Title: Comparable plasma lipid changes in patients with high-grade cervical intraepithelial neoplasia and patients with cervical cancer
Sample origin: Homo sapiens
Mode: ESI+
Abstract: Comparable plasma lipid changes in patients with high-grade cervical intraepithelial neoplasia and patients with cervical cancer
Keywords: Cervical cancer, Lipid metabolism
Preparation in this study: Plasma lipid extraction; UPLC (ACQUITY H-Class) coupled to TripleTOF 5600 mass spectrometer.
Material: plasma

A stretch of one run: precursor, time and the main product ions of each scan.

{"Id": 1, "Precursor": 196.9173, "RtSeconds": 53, "mass": [57.074, 113.032, 152.924, 155.077, 155.084, 196.916], "int": [981, 1961, 3040, 4020, 3040, 10000]}

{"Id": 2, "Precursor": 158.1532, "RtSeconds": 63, "mass": [97.991, 98.083, 98.973, 98.975, 98.982, 139.998, 158.155], "int": [545, 369, 4902, 10000, 2267, 352, 3604]}

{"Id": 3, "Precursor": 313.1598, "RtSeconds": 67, "mass": [59.067, 227.069, 228.073, 296.266, 313.156, 313.161], "int": [1786, 3572, 3572, 2678, 10000, 8213]}

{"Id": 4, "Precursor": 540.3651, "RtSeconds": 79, "mass": [496.770, 522.360, 523.161, 540.363, 540.373], "int": [934, 934, 934, 10000, 4299]}

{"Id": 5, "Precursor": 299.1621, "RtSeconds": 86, "mass": [281.235, 281.245, 283.048, 299.165], "int": [3262, 8912, 4348, 10000]}

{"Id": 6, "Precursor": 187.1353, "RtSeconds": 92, "mass": [57.040, 59.996, 88.021, 104.998, 128.950, 145.094, 155.110, 159.066, 167.007, 169.956], "int": [1961, 1961, 6081, 3922, 3922, 10000, 1961, 3922, 1961, 1961]}

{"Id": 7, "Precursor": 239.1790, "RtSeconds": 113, "mass": [89.056, 133.085, 169.101, 197.090, 197.140, 221.151, 221.191, 222.144, 239.179], "int": [6080, 6080, 3922, 8037, 3922, 1961, 1961, 1961, 10000]}

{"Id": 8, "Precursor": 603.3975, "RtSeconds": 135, "mass": [544.328, 544.341, 545.324, 545.334, 545.344, 545.357, 545.367, 603.390, 603.397], "int": [877, 2720, 4080, 8203, 10000, 5483, 3157, 4036, 6270]}

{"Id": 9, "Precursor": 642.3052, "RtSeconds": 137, "mass": [71.081, 526.261, 582.292, 642.299, 642.306], "int": [456, 913, 913, 10000, 8081]}

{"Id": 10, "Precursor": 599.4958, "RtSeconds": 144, "mass": [59.059, 59.066, 482.305, 540.234, 599.492, 599.498], "int": [392, 1216, 784, 784, 6392, 10000]}

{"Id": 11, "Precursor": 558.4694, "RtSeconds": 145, "mass": [281.248, 281.252, 317.263, 317.271, 317.278, 541.438, 541.448, 541.464, 558.465], "int": [5542, 5542, 8369, 6631, 6631, 10000, 5000, 5000, 6631]}

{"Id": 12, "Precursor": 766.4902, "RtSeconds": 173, "mass": [518.311, 518.317, 518.324, 518.333, 519.305, 519.325, 766.490], "int": [2030, 2524, 3540, 2030, 1510, 2030, 10000]}

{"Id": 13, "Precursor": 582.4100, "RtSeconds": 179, "mass": [523.343, 523.362, 524.345, 524.351, 524.358, 524.364, 524.371, 524.377, 524.397, 530.419, 552.817, 565.429, 582.410], "int": [1598, 1598, 4741, 6855, 10000, 5771, 6338, 2629, 2113, 1031, 1031, 1031, 4741]}

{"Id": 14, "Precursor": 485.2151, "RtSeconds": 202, "mass": [59.064, 485.211, 485.218], "int": [1031, 10000, 6338]}

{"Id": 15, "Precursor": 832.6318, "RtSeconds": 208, "mass": [250.175, 353.232, 815.605, 832.632, 832.640], "int": [244, 244, 756, 8340, 10000]}

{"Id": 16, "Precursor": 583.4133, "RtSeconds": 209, "mass": [95.053, 565.400, 565.454, 574.819, 581.536, 581.583, 581.634, 583.408, 583.414, 583.421], "int": [490, 2500, 490, 490, 490, 490, 980, 8530, 8530, 10000]}

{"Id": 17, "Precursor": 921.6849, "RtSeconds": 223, "mass": [522.640, 818.065, 825.067, 828.447, 829.220, 859.551, 860.056, 921.676, 921.685, 921.697], "int": [457, 457, 457, 457, 457, 457, 457, 5249, 10000, 4749]}

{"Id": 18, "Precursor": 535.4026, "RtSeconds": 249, "mass": [59.068, 519.138, 526.877, 526.893, 535.398], "int": [1087, 1087, 1087, 1685, 10000]}

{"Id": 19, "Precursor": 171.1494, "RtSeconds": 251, "mass": [72.044, 72.052, 89.074, 94.062, 171.146, 171.152], "int": [678, 438, 1116, 438, 10000, 6606]}

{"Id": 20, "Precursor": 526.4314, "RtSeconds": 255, "mass": [59.062, 509.392, 524.814, 526.430, 526.436], "int": [515, 2113, 515, 10000, 6338]}

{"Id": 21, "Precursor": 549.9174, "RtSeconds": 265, "mass": [59.062, 177.111, 541.395, 541.401, 541.418, 541.428, 549.910, 549.916], "int": [515, 1031, 2629, 2113, 2629, 1598, 6855, 10000]}

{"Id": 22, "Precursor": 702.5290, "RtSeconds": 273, "mass": [59.068, 123.948, 702.532, 702.539], "int": [544, 544, 6089, 10000]}

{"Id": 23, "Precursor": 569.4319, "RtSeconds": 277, "mass": [477.371, 552.456, 569.424, 569.431, 569.438], "int": [643, 1318, 10000, 8008, 7749]}

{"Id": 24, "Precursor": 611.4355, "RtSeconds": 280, "mass": [418.371, 567.856, 594.517, 611.430, 611.437], "int": [3986, 1307, 1372, 9342, 10000]}

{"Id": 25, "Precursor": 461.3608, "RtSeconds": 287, "mass": [133.086, 177.110, 318.197, 444.338, 445.124, 452.836, 452.842, 452.851, 452.857, 453.351, 461.355, 461.361], "int": [1598, 1598, 1031, 1598, 1031, 1031, 3145, 2629, 3145, 1598, 4741, 10000]}

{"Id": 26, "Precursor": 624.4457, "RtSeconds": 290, "mass": [431.383, 431.388, 607.405, 624.446], "int": [3082, 4587, 2331, 10000]}

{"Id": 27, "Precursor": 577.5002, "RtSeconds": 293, "mass": [279.223, 279.232, 279.237, 279.253, 280.227, 280.236, 280.246, 560.453, 560.483, 577.492], "int": [2014, 3959, 2014, 1299, 1299, 2014, 2014, 2662, 3959, 10000]}

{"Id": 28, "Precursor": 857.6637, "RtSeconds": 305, "mass": [589.176, 622.954, 627.126, 702.038, 714.095, 715.171, 736.203, 743.709, 750.162, 753.831, 769.882, 775.011, 775.668, 780.638, 795.368, 827.902, 857.667, 857.676], "int": [439, 439, 439, 439, 439, 439, 439, 439, 439, 439, 439, 439, 439, 439, 439, 921, 10000, 7235]}

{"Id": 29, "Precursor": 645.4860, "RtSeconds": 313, "mass": [278.939, 584.026, 584.064, 587.219, 592.817, 615.108, 645.477, 645.487, 645.494], "int": [422, 422, 422, 422, 422, 422, 10000, 4727, 7344]}

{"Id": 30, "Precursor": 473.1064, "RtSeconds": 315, "mass": [88.109, 473.106], "int": [1626, 10000]}
